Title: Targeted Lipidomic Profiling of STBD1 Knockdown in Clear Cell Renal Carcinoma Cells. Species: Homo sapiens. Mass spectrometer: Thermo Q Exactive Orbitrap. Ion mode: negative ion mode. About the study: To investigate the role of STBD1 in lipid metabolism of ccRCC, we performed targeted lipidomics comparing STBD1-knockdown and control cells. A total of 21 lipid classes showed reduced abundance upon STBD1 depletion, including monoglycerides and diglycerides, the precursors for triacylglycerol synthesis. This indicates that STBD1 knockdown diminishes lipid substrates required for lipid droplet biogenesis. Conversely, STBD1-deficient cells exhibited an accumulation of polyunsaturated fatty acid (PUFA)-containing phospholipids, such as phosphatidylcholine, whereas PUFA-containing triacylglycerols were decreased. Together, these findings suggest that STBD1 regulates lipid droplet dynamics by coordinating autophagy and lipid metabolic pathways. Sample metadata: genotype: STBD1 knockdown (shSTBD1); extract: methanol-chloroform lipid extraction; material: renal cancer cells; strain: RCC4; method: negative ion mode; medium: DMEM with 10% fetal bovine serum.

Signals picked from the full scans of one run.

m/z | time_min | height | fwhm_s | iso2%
490.112 | 19.31 | 6.1e4 | 119 | -
356.911 | 19.31 | 1.8e4 | 100 | -
371.839 | 19.31 | 1.8e4 | 128 | -
520.693 | 19.31 | 1.7e4 | 51 | -
468.897 | 19.31 | 1.4e4 | 25 | -
368.872 | 19.33 | 1.4e4 | 38 | -
237.108 | 19.36 | 1.5e4 | 151 | -
606.196 | 19.39 | 1.3e4 | 103 | -
325.185 | 19.41 | 1.7e4 | 160 | -
522.690 | 19.41 | 1.3e4 | 78 | -
410.868 | 19.44 | 1.4e4 | 44 | -
277.145 | 19.44 | 1.2e4 | 44 | -
266.152 | 19.47 | 1.9e4 | 138 | -
253.145 | 19.49 | 1.4e4 | 70 | -
472.764 | 19.52 | 3.2e4 | 163 | -
505.138 | 19.52 | 2.0e4 | 98 | -
279.164 | 19.52 | 1.3e4 | 54 | -
313.881 | 19.57 | 3.3e4 | 195 | -
293.823 | 19.57 | 2.3e4 | 109 | -
668.694 | 19.57 | 1.6e4 | 163 | -
310.906 | 19.57 | 1.3e4 | 35 | -
272.795 | 19.60 | 1.5e4 | 131 | -
703.745 | 19.60 | 1.3e4 | 24 | -
305.849 | 19.62 | 2.2e4 | 149 | -
309.208 | 19.65 | 1.6e4 | 57 | -
271.155 | 19.65 | 1.3e4 | 287 | -
522.137 | 19.70 | 2.7e4 | 85 | -
518.187 | 19.73 | 1.7e4 | 77 | -
590.678 | 19.73 | 1.6e4 | 125 | -
454.135 | 19.76 | 3.0e4 | 93 | -
453.927 | 19.76 | 1.8e4 | 32 | -
698.781 | 19.76 | 1.3e4 | 57 | -
658.666 | 19.78 | 1.3e4 | 63 | -
354.849 | 19.83 | 4.2e4 | 213 | -
210.842 | 19.83 | 1.6e4 | 117 | -
400.910 | 19.83 | 1.3e4 | 21 | -
294.951 | 19.86 | 2.5e4 | 13 | -
315.878 | 19.89 | 2.3e4 | 81 | -
419.123 | 19.89 | 1.4e4 | 160 | -
532.719 | 19.91 | 2.0e4 | 96 | -
674.729 | 19.91 | 1.8e4 | 119 | -
610.736 | 19.94 | 2.4e4 | 155 | -
402.780 | 19.94 | 1.3e4 | 173 | -
608.739 | 19.97 | 3.8e4 | 117 | -
540.751 | 19.97 | 3.1e4 | 169 | -
721.805 | 19.97 | 1.9e4 | 20 | -
516.190 | 19.99 | 1.6e4 | 41 | -
529.869 | 19.99 | 1.4e4 | 14 | -
361.873 | 19.99 | 1.4e4 | 20 | -
228.903 | 20.02 | 5.2e4 | 219 | -
441.824 | 20.02 | 1.8e4 | 138 | -
635.758 | 20.07 | 1.5e4 | 85 | -
281.212 | 20.07 | 1.4e4 | 127 | -
484.790 | 20.10 | 2.4e4 | 187 | -
560.809 | 20.12 | 6.2e4 | 202 | -
484.163 | 20.12 | 2.8e4 | 57 | -
381.868 | 20.12 | 2.7e4 | 165 | -
678.723 | 20.12 | 2.4e4 | 36 | -
575.802 | 20.12 | 2.1e4 | 82 | -
229.181 | 20.12 | 1.7e4 | 205 | -
482.166 | 20.15 | 3.9e4 | 100 | -
666.697 | 20.15 | 1.9e4 | 41 | -
233.915 | 20.15 | 1.8e4 | 50 | -
618.222 | 20.15 | 1.7e4 | 36 | -
518.824 | 20.15 | 1.6e4 | 25 | -
249.789 | 20.15 | 1.4e4 | 49 | -
784.830 | 20.15 | 1.4e4 | 14 | -
254.001 | 20.15 | 1.4e4 | 109 | -
288.859 | 20.18 | 6.8e4 | 216 | -
558.812 | 20.18 | 6.0e4 | 199 | -
600.707 | 20.18 | 2.2e4 | 33 | -
516.827 | 20.18 | 1.9e4 | 41 | -
461.882 | 20.18 | 1.7e4 | 40 | -
736.682 | 20.18 | 1.4e4 | 44 | -
216.934 | 20.20 | 2.9e4 | 131 | -
449.856 | 20.20 | 2.8e4 | 150 | -
1365.974 | 20.20 | 2.2e4 | 35 | -
547.185 | 20.20 | 1.8e4 | 40 | -
485.349 | 20.20 | 1.7e4 | 112 | -
358.843 | 20.20 | 1.7e4 | 123 | -
574.786 | 20.20 | 1.6e4 | 19 | -
390.881 | 20.20 | 1.3e4 | 16 | -
219.892 | 20.23 | 1.2e5 | 101 | -
502.138 | 20.23 | 8.8e4 | 108 | 74
418.041 | 20.23 | 5.3e4 | 76 | -
223.886 | 20.23 | 3.9e4 | 100 | -
230.900 | 20.23 | 3.5e4 | 216 | -
686.755 | 20.23 | 3.5e4 | 97 | -
606.742 | 20.23 | 2.8e4 | 57 | -
420.038 | 20.23 | 2.7e4 | 78 | -
456.132 | 20.23 | 2.4e4 | 100 | -
545.188 | 20.23 | 2.4e4 | 65 | -
812.701 | 20.23 | 2.3e4 | 13 | -
507.814 | 20.23 | 2.2e4 | 119 | -
393.894 | 20.23 | 2.1e4 | 19 | -
1465.968 | 20.23 | 1.7e4 | 36 | -
289.130 | 20.23 | 1.3e4 | 44 | -
368.872 | 20.23 | 1.3e4 | 22 | -
229.920 | 20.25 | 1.4e5 | 100 | -
296.891 | 20.25 | 1.3e5 | 221 | -
500.853 | 20.25 | 1.2e5 | 218 | -
364.878 | 20.25 | 9.3e4 | 216 | -
502.850 | 20.25 | 7.6e4 | 127 | -
518.143 | 20.25 | 7.1e4 | 112 | 98
424.834 | 20.25 | 6.4e4 | 199 | -
550.780 | 20.25 | 5.2e4 | 117 | -
459.885 | 20.25 | 4.2e4 | 112 | -
517.843 | 20.25 | 3.3e4 | 60 | -
290.856 | 20.25 | 3.0e4 | 33 | -
542.748 | 20.25 | 2.5e4 | 36 | -
494.818 | 20.25 | 2.4e4 | 43 | -
220.871 | 20.25 | 2.1e4 | 35 | -
388.929 | 20.25 | 2.0e4 | 52 | -
562.806 | 20.25 | 2.0e4 | 54 | -
688.752 | 20.25 | 2.0e4 | 62 | -
255.922 | 20.25 | 1.9e4 | 147 | -
577.799 | 20.25 | 1.9e4 | 85 | -
652.802 | 20.25 | 1.8e4 | 60 | -
499.783 | 20.25 | 1.6e4 | 131 | -
443.898 | 20.25 | 1.5e4 | 93 | -
1565.961 | 20.25 | 1.5e4 | 36 | -
574.178 | 20.25 | 1.5e4 | 28 | -
567.770 | 20.25 | 1.3e4 | 166 | -
432.866 | 20.28 | 9.8e4 | 218 | -
534.157 | 20.28 | 5.5e4 | 81 | 96
243.953 | 20.28 | 4.8e4 | 215 | -
493.112 | 20.28 | 4.8e4 | 149 | -
391.897 | 20.28 | 4.4e4 | 116 | -
436.067 | 20.28 | 3.5e4 | 21 | -
396.961 | 20.28 | 2.9e4 | 44 | -
538.754 | 20.28 | 2.5e4 | 43 | -
251.787 | 20.28 | 2.4e4 | 38 | -
300.885 | 20.28 | 2.3e4 | 47 | -
552.777 | 20.28 | 2.2e4 | 76 | -
212.911 | 20.28 | 2.1e4 | 33 | -
643.789 | 20.28 | 2.0e4 | 33 | -
439.827 | 20.28 | 2.0e4 | 123 | -
325.907 | 20.28 | 1.9e4 | 36 | -
451.853 | 20.28 | 1.9e4 | 139 | -
213.015 | 20.28 | 1.9e4 | 56 | -
203.844 | 20.28 | 1.8e4 | 51 | -
579.872 | 20.28 | 1.7e4 | 17 | -
822.729 | 20.28 | 1.6e4 | 44 | -
504.847 | 20.28 | 1.6e4 | 22 | -
742.717 | 20.28 | 1.6e4 | 32 | -
340.941 | 20.28 | 1.5e4 | 71 | -
207.066 | 20.28 | 1.5e4 | 11 | -
497.786 | 20.28 | 1.5e4 | 100 | -
253.145 | 20.28 | 1.3e4 | 19 | -
566.900 | 20.28 | 1.3e4 | 11 | -
596.713 | 20.28 | 1.3e4 | 43 | -
221.889 | 20.31 | 1.1e5 | 96 | -
249.970 | 20.31 | 8.4e4 | 29 | -
209.834 | 20.31 | 7.8e4 | 103 | -
544.185 | 20.31 | 7.4e4 | 59 | -
217.865 | 20.31 | 7.2e4 | 81 | -
204.940 | 20.31 | 5.1e4 | 123 | -
422.837 | 20.31 | 5.0e4 | 215 | -
546.182 | 20.31 | 5.0e4 | 60 | -
548.783 | 20.31 | 4.6e4 | 157 | -
482.793 | 20.31 | 4.6e4 | 187 | -
527.872 | 20.31 | 3.9e4 | 89 | -
480.796 | 20.31 | 3.8e4 | 179 | -
256.777 | 20.31 | 3.7e4 | 146 | -
676.726 | 20.31 | 3.0e4 | 55 | -
684.758 | 20.31 | 2.8e4 | 81 | -
519.840 | 20.31 | 2.3e4 | 98 | -
220.877 | 20.31 | 2.3e4 | 97 | -
616.225 | 20.31 | 2.3e4 | 46 | -
506.131 | 20.31 | 2.2e4 | 16 | -
538.151 | 20.31 | 2.1e4 | 85 | -
249.102 | 20.31 | 2.0e4 | 21 | -
438.064 | 20.31 | 2.0e4 | 51 | -
327.218 | 20.31 | 2.0e4 | 32 | -
383.865 | 20.31 | 2.0e4 | 44 | -
1265.981 | 20.31 | 1.9e4 | 60 | -
645.786 | 20.31 | 1.6e4 | 58 | -
711.777 | 20.31 | 1.6e4 | 25 | -
310.906 | 20.31 | 1.5e4 | 14 | -
269.140 | 20.31 | 1.5e4 | 38 | -
313.202 | 20.31 | 1.3e4 | 150 | -
271.156 | 20.31 | 1.3e4 | 13 | -
307.923 | 20.31 | 1.2e4 | 28 | -
215.868 | 20.33 | 8.8e4 | 101 | -
298.888 | 20.33 | 7.4e4 | 219 | -
696.783 | 20.33 | 4.6e4 | 71 | -
323.910 | 20.33 | 4.5e4 | 128 | -
354.914 | 20.33 | 3.1e4 | 43 | -
219.878 | 20.33 | 2.6e4 | 19 | -
412.808 | 20.33 | 2.5e4 | 174 | -
509.811 | 20.33 | 2.3e4 | 27 | -
222.969 | 20.33 | 2.2e4 | 21 | -
446.096 | 20.33 | 2.0e4 | 27 | -
373.837 | 20.33 | 1.9e4 | 30 | -
734.685 | 20.33 | 1.8e4 | 47 | -
362.167 | 20.33 | 1.7e4 | 10 | -
529.869 | 20.33 | 1.5e4 | 14 | -
347.849 | 20.33 | 1.3e4 | 17 | -
644.770 | 20.33 | 1.3e4 | 32 | -
553.807 | 20.33 | 1.3e4 | 13 | -
